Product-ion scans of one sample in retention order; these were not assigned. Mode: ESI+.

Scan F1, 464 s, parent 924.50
tall [>20%]	906.474	908.481	905.499	907.517	910.494	915.525	918.490	921.499	907.456	919.516

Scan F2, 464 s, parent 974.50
tall [>20%]	971.558	953.849	972.552	961.513	967.526	974.508	953.514	954.185	954.510	968.505

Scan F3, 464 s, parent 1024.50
tall [>20%]	1020.517	1021.522	1022.527
short [<5%]	1003.540	1005.535	1004.539	1006.549

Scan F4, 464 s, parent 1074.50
tall [>20%]	1058.472	1059.474
medium [5-20%]	1060.465	1061.654	1064.486	1072.633	1065.474	1060.644	1060.681	1052.506

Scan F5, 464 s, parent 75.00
tall [>20%]	59.049
medium [5-20%]	58.066	53.002	60.049	69.044	56.051	73.064
short [<5%]	61.029	60.079	72.042

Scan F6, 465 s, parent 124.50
tall [>20%]	118.086	58.065	59.050	59.072	73.064	77.040
medium [5-20%]	65.038	72.080	106.065	121.028

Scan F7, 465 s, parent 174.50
tall [>20%]	142.123
medium [5-20%]	162.112	149.023	83.085	55.053	143.110	163.040	135.042	59.052	105.032

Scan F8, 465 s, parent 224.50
tall [>20%]	201.160	142.123	100.076	216.160
medium [5-20%]	205.160	202.165	149.024	134.060	183.149	55.054

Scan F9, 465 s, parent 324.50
tall [>20%]	303.138	311.203	301.133	305.154	321.140	217.098	289.117	199.175	86.062	197.927

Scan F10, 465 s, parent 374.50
tall [>20%]	149.023	371.232	266.999	355.072	356.070	371.105	365.161	89.058	133.089	357.079

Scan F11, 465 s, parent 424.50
tall [>20%]	415.256	133.086	416.259
medium [5-20%]	89.059	177.112	417.260	409.187	221.138
short [<5%]	327.207	419.758

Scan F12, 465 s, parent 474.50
tall [>20%]	453.215	455.248	454.216
medium [5-20%]	472.279	456.246	341.020	467.191	445.121
short [<5%]	459.289	429.092

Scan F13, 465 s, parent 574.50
tall [>20%]	560.320	557.260	565.284	543.301	571.269	558.253	559.780	561.316	570.365	551.212

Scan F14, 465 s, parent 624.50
tall [>20%]	614.788	603.794	604.295	615.287	574.298	445.255	622.772	604.799	615.790	431.160

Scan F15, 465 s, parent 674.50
tall [>20%]	645.336	574.300	445.258	646.340
medium [5-20%]	446.156	428.145	575.305	593.227	667.331	274.106

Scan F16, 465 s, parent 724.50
tall [>20%]	707.415	705.794	706.295	713.777	708.413	706.794	685.431	716.786	709.424	686.431

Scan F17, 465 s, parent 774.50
tall [>20%]	769.857	768.852	769.353	645.333
medium [5-20%]	770.358	758.419	445.252	574.298	646.336	759.423

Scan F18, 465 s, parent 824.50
tall [>20%]	806.805	808.501	809.497	807.313	818.472	818.302	810.317	809.814	807.808	817.806

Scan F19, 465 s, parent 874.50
tall [>20%]	860.485	854.499	838.504	864.475	839.507	861.487	855.506	865.505	862.494	863.504

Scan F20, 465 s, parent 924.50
tall [>20%]	905.530	908.525	906.483	768.854	910.493	907.540	921.527	904.449	914.539	909.511

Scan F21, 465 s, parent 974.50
tall [>20%]	971.554	953.853	972.561	961.515	954.190	953.526	954.526	967.192	967.859	961.182

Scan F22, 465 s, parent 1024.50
tall [>20%]	1020.519	1021.520
medium [5-20%]	1022.521	1005.532
short [<5%]	1003.530	1004.539	1006.560

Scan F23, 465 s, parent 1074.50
tall [>20%]	1058.484	1059.496	1060.484	1064.484	1072.593	1060.640
medium [5-20%]	1056.608	1061.478	1061.653	1070.641

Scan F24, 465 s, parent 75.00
tall [>20%]	59.049	61.036
medium [5-20%]	69.043	60.079	60.049	53.001	72.080
short [<5%]	70.069	53.034	58.029

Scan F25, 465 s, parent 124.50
tall [>20%]	118.087	58.066	59.050	65.039	73.065	59.074	77.039
medium [5-20%]	106.068	93.064	79.055

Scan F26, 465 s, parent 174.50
tall [>20%]	142.123
medium [5-20%]	149.026	162.112	135.045	55.054	59.051	73.063	125.097	133.066	120.081

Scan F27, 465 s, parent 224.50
tall [>20%]	201.161	142.123	216.160	205.159	100.077
medium [5-20%]	149.022	202.163	183.151	143.124	134.059

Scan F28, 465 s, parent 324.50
tall [>20%]	311.204	305.143	303.138	301.145	289.122	89.059	317.120	316.162	130.061	217.098

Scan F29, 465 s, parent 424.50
tall [>20%]	415.259	133.087	416.261
medium [5-20%]	177.114	89.061	417.267	221.141	409.189	419.760
short [<5%]	418.240

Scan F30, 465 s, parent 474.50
tall [>20%]	453.213	455.249	454.218
medium [5-20%]	459.290	456.246	472.279	460.272	467.194	341.020	445.119

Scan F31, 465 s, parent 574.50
tall [>20%]	560.323	557.259	565.286	570.364	543.301	561.316	559.784	558.257	550.306	555.291

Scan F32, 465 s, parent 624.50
tall [>20%]	604.295	614.784	603.791	604.796	615.284	574.299	445.254	622.771	605.296	615.787

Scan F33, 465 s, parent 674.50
tall [>20%]	645.335	574.297	445.255	646.341	446.157
medium [5-20%]	593.221	428.147	575.299	274.107	666.819

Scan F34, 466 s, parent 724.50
tall [>20%]	705.794	707.414	706.293	713.774	708.422	685.435	709.425	706.792	716.783	714.278

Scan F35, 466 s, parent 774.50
tall [>20%]	769.355	769.862	768.855
medium [5-20%]	770.359	645.336	758.420	445.254	574.298
short [<5%]	646.335	759.422

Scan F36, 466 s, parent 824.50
tall [>20%]	818.473	807.306	808.477	806.804	809.503	809.809	810.312	817.795	801.827	807.801

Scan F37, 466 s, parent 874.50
tall [>20%]	860.482	864.464	861.485	854.511	865.484	862.503	852.505	851.455	838.514	866.479

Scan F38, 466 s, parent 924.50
tall [>20%]	906.477	908.501	907.564	904.501	905.481	909.498	905.564	919.562	901.548	922.520

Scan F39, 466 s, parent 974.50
tall [>20%]	971.558	953.855	972.568	954.182	961.513	967.519	953.521	961.176	968.186	949.565

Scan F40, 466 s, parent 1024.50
tall [>20%]	1020.514	1021.516
medium [5-20%]	1022.520	1003.528	1005.536
short [<5%]	1006.551	1004.512

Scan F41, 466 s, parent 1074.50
tall [>20%]	1058.475	1059.477	1072.603	1060.477
medium [5-20%]	1060.632	1071.637	1070.610	1056.612	1062.518	869.325

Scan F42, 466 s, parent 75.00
tall [>20%]	59.050
medium [5-20%]	53.002	69.045	61.034	60.046	53.039	60.081	56.053
short [<5%]	58.066	58.877

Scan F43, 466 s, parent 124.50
tall [>20%]	118.087	58.066	59.049
medium [5-20%]	59.074	73.065	65.040	70.065	77.039	91.054	119.092

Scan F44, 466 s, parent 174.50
tall [>20%]	142.123	149.024	162.111
medium [5-20%]	55.055	142.076	163.041	157.088	135.047	141.063	135.103

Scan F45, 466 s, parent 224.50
tall [>20%]	201.160	142.122	205.157	216.160	149.023	100.076
medium [5-20%]	202.161	134.058	220.182	183.147

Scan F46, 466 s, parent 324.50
tall [>20%]	301.134	133.085	321.129	303.139	317.111	289.117	304.135	312.186	309.192	320.147

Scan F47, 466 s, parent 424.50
tall [>20%]	415.257	416.261	133.087
medium [5-20%]	89.060	177.113	417.260	221.138	409.185	419.759
short [<5%]	371.222

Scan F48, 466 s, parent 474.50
tall [>20%]	453.210	459.282	455.244	460.285	454.215	133.086
medium [5-20%]	177.112	89.060	472.270	461.284

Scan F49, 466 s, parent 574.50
tall [>20%]	560.317	557.259	561.318	571.278	551.214	543.301	565.296	570.357	559.785	569.291

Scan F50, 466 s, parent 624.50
tall [>20%]	604.293	603.791	614.786	574.297	615.285	445.254	622.771	604.796	615.788	575.301

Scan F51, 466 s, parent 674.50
tall [>20%]	645.333	574.296	445.254	646.335	651.282	446.155
medium [5-20%]	651.784	575.216	428.144	593.219

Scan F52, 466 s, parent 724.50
tall [>20%]	705.783	707.407	706.289	685.427	713.768	708.414	706.786	714.277	711.421	709.427

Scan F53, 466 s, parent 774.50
tall [>20%]	768.851	769.857	769.353	770.358	645.330
medium [5-20%]	758.414	445.251	574.292	646.331	760.350

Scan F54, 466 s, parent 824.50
tall [>20%]	806.806	807.303	818.477	808.485	809.810	810.312	803.298	807.805	817.791	809.475

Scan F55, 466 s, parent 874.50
tall [>20%]	860.480	864.460	838.512	854.495	861.498	862.486	851.465	865.478	868.512	855.497

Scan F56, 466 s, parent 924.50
tall [>20%]	905.497	908.507	906.484	907.570	906.554	909.501	920.527	910.496	768.852	907.468

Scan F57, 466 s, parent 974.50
tall [>20%]	971.553	954.174	953.849	972.556	953.520	961.518	967.521	954.523	961.174	966.503

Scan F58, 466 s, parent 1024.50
tall [>20%]	1020.514	1021.518	1022.519
medium [5-20%]	1003.543	1005.540
short [<5%]	1004.531	1006.558	1007.531	1019.538	1016.578

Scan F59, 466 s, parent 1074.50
tall [>20%]	1058.466	1072.593	1059.455	1060.650
medium [5-20%]	1059.498	1064.463	1060.465	1056.581	1057.615	1058.633

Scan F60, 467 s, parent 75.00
tall [>20%]	59.049
medium [5-20%]	69.044	53.000	72.078	58.064	60.078	61.041
short [<5%]	61.027	70.064	55.053

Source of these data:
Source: Homo sapiens
MS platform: TripleTOF 5600+
Material: serum
Clinical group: NASH with hepatocellular carcinoma
Method: SWATH positive mode
Title: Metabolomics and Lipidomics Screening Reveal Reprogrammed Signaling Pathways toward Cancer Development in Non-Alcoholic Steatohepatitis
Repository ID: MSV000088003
